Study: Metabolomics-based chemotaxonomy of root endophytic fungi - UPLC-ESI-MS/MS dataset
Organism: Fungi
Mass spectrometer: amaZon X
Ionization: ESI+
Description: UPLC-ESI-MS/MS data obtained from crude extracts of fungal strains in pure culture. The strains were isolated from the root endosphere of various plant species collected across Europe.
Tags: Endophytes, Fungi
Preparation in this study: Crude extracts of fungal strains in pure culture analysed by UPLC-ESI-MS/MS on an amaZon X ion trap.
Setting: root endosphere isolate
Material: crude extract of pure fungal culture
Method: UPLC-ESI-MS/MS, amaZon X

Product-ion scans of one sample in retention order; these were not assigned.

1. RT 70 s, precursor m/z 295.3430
113.112 200; 137.022 347; 147.173 113; 166.961 575; 169.053 227; 182.084 172; 188.053 471; 190.990 199; 206.022 197; 208.036 209; 211.241 503; 223.056 396; 224.133 294; 228.803 182; 234.931 171; 239.162 375; 240.177 153; 247.947 639; 250.096 1000; 251.054 534; 253.183 732; 254.881 184; 259.084 250; 262.053 150; 265.958 154; 266.928 128; 270.866 200; 271.928 159; 272.952 157; 273.245 199; 273.866 120; 275.937 220; 276.107 389; 277.231 860; 277.928 196; 279.149 180

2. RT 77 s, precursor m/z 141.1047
140.986 1000

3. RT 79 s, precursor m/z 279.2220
107.021 120; 134.897 267; 139.178 115; 149.020 775; 149.995 468; 163.041 171; 175.053 140; 176.022 147; 180.015 410; 187.241 135; 188.039 262; 200.928 717; 205.038 412; 207.907 231; 215.053 169; 219.027 187; 220.084 177; 223.147 136; 228.959 111; 230.053 124; 237.084 144; 246.116 128; 247.772 143; 249.836 399; 255.908 152; 256.982 192; 259.273 161; 260.034 1000; 260.819 271; 261.123 428; 261.914 344; 263.101 171; 263.951 479; 265.079 142

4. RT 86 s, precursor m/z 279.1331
121.084 234; 131.022 124; 133.046 346; 147.991 125; 149.104 433; 160.178 113; 163.085 307; 174.999 313; 179.052 102; 180.049 521; 185.140 430; 187.085 125; 200.803 237; 201.061 379; 203.053 111; 207.120 434; 218.998 393; 220.178 250; 224.834 362; 234.991 262; 235.967 210; 243.176 213; 245.261 271; 250.060 364; 250.959 167; 255.866 222; 260.039 1000; 261.046 795; 262.047 308; 263.160 436; 263.944 472

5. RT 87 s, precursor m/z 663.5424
465.117 46; 495.245 234; 496.200 42; 551.233 553; 551.523 45; 552.298 178; 553.339 70; 555.277 46; 565.916 61; 599.822 64; 600.270 89; 605.754 47; 607.281 1000; 608.269 417; 615.960 103; 616.972 59; 617.978 63; 624.115 43; 638.741 54; 640.798 66; 645.205 42; 646.902 59; 647.071 42

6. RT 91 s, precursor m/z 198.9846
109.146 254; 111.080 43; 124.052 99; 133.021 74; 135.115 522; 141.145 93; 156.089 634; 157.176 86; 157.990 306; 162.978 385; 164.053 111; 166.067 621; 169.056 71; 171.865 52; 179.013 221; 179.134 84; 180.041 269; 181.051 1000

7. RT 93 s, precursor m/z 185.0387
111.148 125; 125.066 367; 139.043 229; 140.931 163; 141.104 180; 141.951 137; 142.183 218; 143.959 123; 149.022 129; 155.018 62; 156.053 41; 159.912 101; 167.094 1000

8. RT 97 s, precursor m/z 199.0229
100.049 165; 156.147 1000; 157.021 175; 158.959 144; 161.145 76; 162.963 253; 163.211 546; 166.147 387; 173.928 123; 176.989 78; 178.990 160; 180.056 406; 181.054 331

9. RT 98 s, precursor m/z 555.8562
297.928 292; 357.076 421; 371.034 1000; 372.087 293; 373.072 396; 399.835 228; 402.952 773; 404.034 562; 405.049 754; 411.095 265; 422.883 476; 424.075 480; 424.756 380; 425.301 462; 426.007 388; 426.506 341; 426.867 426; 427.499 324; 428.715 616; 431.429 384; 446.415 279; 446.756 283; 456.991 215; 464.780 245; 475.963 296; 495.868 306; 509.918 259; 510.932 394; 511.859 343; 512.964 376; 529.002 261; 536.832 292; 537.684 297; 538.099 539; 538.797 260; 539.073 301

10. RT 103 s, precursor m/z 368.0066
180.016 67; 206.985 73; 207.976 321; 208.873 51; 217.062 57; 220.018 80; 233.977 161; 234.986 150; 238.074 59; 251.969 45; 266.952 76; 291.915 44; 294.854 63; 295.971 87; 303.991 50; 307.037 51; 313.869 40; 322.018 333; 324.014 71; 325.090 73; 336.935 77; 337.966 51; 339.037 61; 339.991 543; 341.017 1000; 347.947 40; 349.091 41; 350.040 60; 350.337 61; 352.165 88; 353.009 89; 354.090 49; 360.085 62

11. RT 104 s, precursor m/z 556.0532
287.935 273; 309.079 379; 361.883 278; 370.923 277; 372.033 458; 387.079 698; 393.275 523; 403.037 1000; 403.966 668; 405.119 442; 405.928 321; 421.058 257; 424.411 280; 424.705 247; 426.016 327; 434.903 635; 466.334 251; 467.330 359; 475.995 269; 491.117 289; 494.985 316; 496.999 430; 499.328 313; 508.338 429; 513.968 409; 524.280 253; 526.244 280; 527.888 315; 533.085 295; 536.895 456; 537.497 266; 537.917 633; 538.168 260; 539.932 274; 543.147 613; 545.866 323

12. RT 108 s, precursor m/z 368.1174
148.987 76; 165.116 41; 178.943 57; 179.935 139; 182.066 55; 207.924 332; 216.907 56; 219.985 125; 220.220 45; 220.995 56; 225.854 75; 237.916 61; 253.116 59; 254.110 70; 257.044 44; 267.805 49; 310.803 43; 322.019 278; 322.951 54; 324.021 53; 328.679 77; 339.006 77; 339.990 553; 341.018 1000; 342.091 74; 345.149 59; 348.827 62; 349.102 88; 350.958 85; 352.109 65; 353.865 57; 354.652 73

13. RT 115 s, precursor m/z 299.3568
109.084 86; 130.091 192; 137.178 80; 147.991 107; 161.929 86; 173.053 118; 178.080 225; 185.020 136; 186.930 348; 188.053 109; 200.053 70; 202.022 129; 203.865 63; 209.084 120; 212.991 83; 220.053 323; 221.012 161; 222.053 114; 254.023 121; 256.968 1000; 257.161 241; 258.004 769; 258.814 226; 259.979 274; 262.083 159; 262.974 188; 263.959 134; 265.022 76; 274.334 76; 276.806 75; 278.268 59; 279.700 60; 280.079 277; 281.058 567; 281.886 340; 282.956 94

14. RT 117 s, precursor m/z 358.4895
247.271 43; 256.984 42; 263.928 46; 269.897 48; 270.882 43; 278.929 130; 283.214 51; 283.878 47; 287.772 53; 297.959 69; 299.928 46; 308.959 54; 310.102 51; 313.042 42; 315.872 94; 327.991 77; 329.084 40; 333.834 44; 335.944 66; 336.944 50; 339.240 130; 339.687 90; 339.863 60; 340.268 53; 341.256 1000; 343.151 47; 343.817 49; 345.837 48; 356.744 45; 356.975 82

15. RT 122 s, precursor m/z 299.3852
130.991 150; 137.084 157; 161.115 160; 177.990 113; 179.182 293; 181.022 128; 185.005 330; 185.965 110; 186.954 191; 195.988 135; 219.955 490; 237.147 194; 253.188 196; 255.071 229; 256.987 572; 257.110 166; 257.948 571; 258.927 124; 259.152 92; 259.965 191; 262.084 214; 263.044 110; 263.267 123; 263.866 191; 268.053 172; 270.168 249; 272.095 140; 275.797 214; 276.901 97; 278.960 190; 279.992 208; 281.033 1000; 282.132 570; 283.128 384; 286.115 118

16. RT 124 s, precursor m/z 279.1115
122.053 183; 142.178 252; 148.974 301; 150.114 148; 159.137 498; 173.053 265; 175.147 172; 188.030 157; 201.057 409; 204.830 398; 205.055 329; 205.871 177; 215.063 219; 219.089 755; 223.164 157; 235.134 207; 236.214 202; 237.938 263; 245.222 275; 249.772 132; 250.303 257; 251.022 180; 252.115 130; 252.772 271; 255.922 1000; 256.835 170; 257.230 229; 258.857 185; 259.065 556; 259.886 533; 261.186 663; 261.957 288; 262.928 234; 263.177 293; 263.959 238; 276.791 324

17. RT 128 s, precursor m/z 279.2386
105.123 301; 123.077 1000; 135.053 232; 145.084 183; 147.866 163; 149.022 599; 150.053 408; 161.132 295; 164.975 250; 166.022 208; 180.054 763; 182.138 156; 193.959 179; 201.053 353; 204.919 322; 205.853 246; 206.888 167; 219.033 812; 220.055 286; 221.240 153; 223.961 190; 229.948 216; 234.933 498; 235.928 504; 237.179 155; 247.865 240; 253.249 379; 254.123 355; 254.959 344; 255.872 700; 256.038 259; 257.974 155; 258.835 180; 260.997 858; 261.168 729; 262.087 232

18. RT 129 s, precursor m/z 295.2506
106.985 174; 112.116 288; 129.916 265; 137.116 151; 177.866 157; 183.147 283; 187.865 240; 190.157 228; 193.084 270; 206.040 284; 214.022 225; 219.897 115; 223.117 118; 225.015 114; 233.084 291; 234.022 277; 236.022 152; 239.025 558; 248.951 470; 253.152 150; 254.211 188; 272.866 134; 273.147 117; 274.841 575; 275.093 219; 275.804 285; 276.981 1000; 277.227 224; 279.233 130; 289.353 135; 293.146 272; 293.724 188

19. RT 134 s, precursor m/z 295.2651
107.147 58; 135.020 141; 137.148 59; 140.990 195; 159.990 81; 162.147 105; 165.142 109; 200.897 142; 211.055 217; 234.898 332; 237.084 107; 239.107 1000; 248.962 75; 250.071 172; 252.178 67; 253.086 325; 258.022 78; 258.842 69; 270.837 105; 271.856 78; 274.838 69; 275.960 537; 277.022 524; 277.250 147

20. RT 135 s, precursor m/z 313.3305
108.960 324; 109.149 260; 123.119 374; 133.050 322; 137.150 891; 139.161 705; 162.959 269; 175.990 280; 181.897 714; 185.178 557; 197.963 510; 215.120 367; 216.148 462; 224.147 379; 229.960 332; 233.870 674; 239.147 413; 257.116 332; 264.085 809; 267.992 449; 271.119 386; 272.899 342; 273.741 257; 281.022 415; 284.987 281; 285.865 356; 289.253 279; 292.908 680; 294.866 921; 295.071 622; 296.022 614; 296.950 691; 297.300 333; 298.068 1000; 303.320 899; 304.679 518

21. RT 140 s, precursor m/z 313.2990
137.084 276; 141.116 447; 165.084 200; 172.178 402; 174.993 387; 183.053 361; 197.897 275; 206.022 190; 211.084 258; 213.022 250; 218.991 603; 221.272 240; 225.990 238; 238.177 286; 248.146 188; 256.835 633; 265.935 198; 268.928 357; 269.994 509; 276.053 224; 279.241 339; 283.834 227; 286.803 315; 286.998 490; 287.928 501; 293.954 982; 294.114 410; 294.772 543; 295.045 631; 295.247 395; 296.090 507; 297.091 1000; 302.273 355; 306.779 251

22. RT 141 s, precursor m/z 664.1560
336.096 79; 495.207 146; 496.216 52; 500.116 52; 551.225 631; 552.300 213; 588.194 45; 607.293 1000; 608.023 86; 608.410 189; 609.259 78; 617.888 47; 621.280 44; 632.671 41; 642.357 57; 642.778 43; 644.806 51; 646.138 59; 646.886 78; 647.355 69; 655.196 81; 662.267 43

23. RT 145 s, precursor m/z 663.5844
447.914 64; 467.022 47; 494.033 51; 495.189 155; 496.307 78; 504.865 49; 546.334 59; 551.233 551; 552.316 229; 576.426 44; 596.741 45; 597.741 41; 603.181 54; 607.263 1000; 607.681 106; 608.282 423; 615.818 129; 617.841 89; 618.355 68; 618.884 55; 632.241 46; 632.618 58; 638.899 41; 640.186 57; 641.681 43; 644.021 79; 645.560 54; 646.465 40; 647.178 47; 650.681 41

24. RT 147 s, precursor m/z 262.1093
129.992 415; 137.116 154; 142.036 100; 157.943 592; 161.027 239; 163.897 128; 165.099 136; 171.983 235; 175.209 139; 175.910 565; 176.897 125; 179.973 165; 189.946 387; 203.956 1000; 204.869 432; 205.042 172; 206.819 106; 214.928 96; 217.916 199; 218.059 105; 220.261 106; 223.132 139; 230.210 308; 231.933 330; 232.938 144; 233.906 805; 234.873 510; 235.056 277; 242.970 432; 243.741 127; 244.166 132; 245.019 317; 245.274 208; 246.989 95

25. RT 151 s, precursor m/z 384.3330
267.975 58; 337.987 332; 339.045 69; 339.950 60; 355.051 49; 356.001 709; 357.008 1000; 358.069 67; 365.059 83; 368.073 43

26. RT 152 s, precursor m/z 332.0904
168.990 63; 190.087 41; 276.175 46; 290.861 60; 300.110 100; 312.031 80; 313.229 1000; 314.006 172; 314.303 55; 315.994 67

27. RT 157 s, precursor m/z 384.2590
285.946 116; 289.042 41; 304.033 72; 311.925 66; 325.872 85; 337.079 48; 337.968 327; 339.999 91; 340.947 45; 354.958 106; 356.006 1000; 357.032 841; 357.820 45; 358.044 65; 365.101 77; 366.011 80

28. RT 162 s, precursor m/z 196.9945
155.051 1000; 156.078 176

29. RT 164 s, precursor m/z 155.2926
128.178 396; 135.959 1000; 137.145 172; 143.488 951

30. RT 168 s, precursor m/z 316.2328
102.140 1000; 103.108 73; 123.126 249; 128.103 57; 132.984 44; 184.136 101; 286.929 41; 296.989 76; 298.856 78; 299.092 78
